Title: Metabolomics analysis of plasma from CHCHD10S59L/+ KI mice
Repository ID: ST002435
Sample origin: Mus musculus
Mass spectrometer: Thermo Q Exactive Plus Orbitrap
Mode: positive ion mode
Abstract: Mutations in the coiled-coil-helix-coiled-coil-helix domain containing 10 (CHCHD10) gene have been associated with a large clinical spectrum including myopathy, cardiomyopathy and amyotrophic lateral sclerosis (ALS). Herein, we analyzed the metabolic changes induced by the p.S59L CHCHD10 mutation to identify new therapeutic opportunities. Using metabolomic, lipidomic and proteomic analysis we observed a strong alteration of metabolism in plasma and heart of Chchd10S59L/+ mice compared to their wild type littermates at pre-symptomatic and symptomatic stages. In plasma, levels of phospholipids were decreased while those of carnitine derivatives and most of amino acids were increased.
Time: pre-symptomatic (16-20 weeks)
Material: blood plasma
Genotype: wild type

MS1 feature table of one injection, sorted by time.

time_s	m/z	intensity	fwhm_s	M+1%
253	61.041	8.0e5	32	-
253	86.061	7.0e5	25	-
253	436.243	3.9e5	13	-
253	418.158	4.2e5	10	-
254	126.067	3.3e5	9	-
254	418.254	2.3e6	11	25
255	463.227	7.3e5	16	-
255	409.181	5.0e5	10	-
255	195.058	3.6e5	9	-
255	60.045	5.2e5	125	-
256	130.050	1.2e6	7	-
256	172.061	7.3e5	6	-
256	257.095	8.3e5	7	-
256	84.045	3.9e5	10	-
256	211.069	3.3e5	6	-
257	430.128	6.4e5	10	23
257	253.101	6.3e5	8	-
257	248.223	3.2e5	9	-
258	421.181	7.9e5	18	23
258	300.291	6.5e5	11	20
259	197.054	4.5e5	8	-
260	220.130	3.4e5	10	-
261	252.079	7.6e5	7	14
261	175.072	9.3e5	10	9
261	377.154	5.4e5	14	-
261	465.207	4.1e5	12	-
261	435.264	4.0e5	10	-
261	335.143	3.9e5	10	19
261	158.045	3.1e5	10	-
262	362.227	9.7e5	11	-
262	204.058	4.0e5	7	-
263	321.218	2.0e6	6	21
263	451.191	4.6e5	13	27
263	361.246	3.3e5	6	20
264	434.260	1.7e6	10	-
265	371.190	8.2e5	10	28
268	323.165	4.5e5	8	-
269	243.171	5.1e5	30	-
271	383.255	6.9e5	9	-
271	464.259	6.0e5	11	25
273	325.250	4.4e5	1	26
273	533.327	3.4e5	2	39
274	70.066	5.9e5	89	-
274	293.133	6.2e5	7	18
275	72.082	7.2e5	29	-
275	395.165	6.1e5	10	-
275	379.216	3.7e5	9	-
278	448.344	7.5e5	9	29
279	126.008	5.4e5	2	-
280	127.026	2.0e6	8	-
280	167.049	1.5e6	9	-
280	127.022	7.9e5	8	-
280	404.238	5.0e5	10	21
280	253.033	3.2e5	7	-
280	626.083	1.2e6	10	-
280	127.019	3.7e5	7	-
281	128.027	6.0e5	8	-
281	376.052	7.3e5	10	9
281	751.099	5.7e5	9	-
282	501.068	1.3e6	10	13
282	86.061	5.7e5	8	-
282	168.044	3.8e5	7	20
282	446.249	1.1e6	10	25
282	272.259	9.9e5	10	-
283	421.181	7.8e5	11	-
283	126.037	5.1e5	4	-
283	333.128	3.6e5	20	22
283	61.041	7.5e5	5	-
284	61.041	7.2e5	2	-
284	86.061	5.7e5	6	-
285	390.222	4.4e5	10	-
285	444.233	3.2e5	10	-
286	61.041	7.1e5	17	-
287	428.375	1.9e6	8	30
287	221.093	5.6e5	7	-
287	465.207	3.6e5	11	-
287	114.067	8.0e5	46	-
287	533.327	7.2e5	3	33
287	516.301	3.4e5	1	-
287	446.328	3.3e5	8	-
287	498.290	3.1e5	1	-
288	74.072	1.1e6	3	-
289	351.138	2.5e6	9	18
289	418.217	1.1e6	10	26
290	414.223	3.5e5	7	-
291	464.259	9.1e5	11	28
292	361.196	4.4e5	9	-
292	118.123	3.0e5	7	-
293	446.249	8.5e5	1	25
293	305.133	3.6e5	1	-
293	254.095	3.5e5	1	-
293	156.102	4.4e5	9	11
294	112.088	1.5e6	8	6
294	218.114	3.3e5	6	-
295	533.328	6.4e5	2	36
296	59.061	3.2e5	67	-
297	182.093	3.9e5	10	-
297	377.154	4.1e5	12	24
297	407.221	4.4e5	10	12
297	498.290	3.2e5	1	21
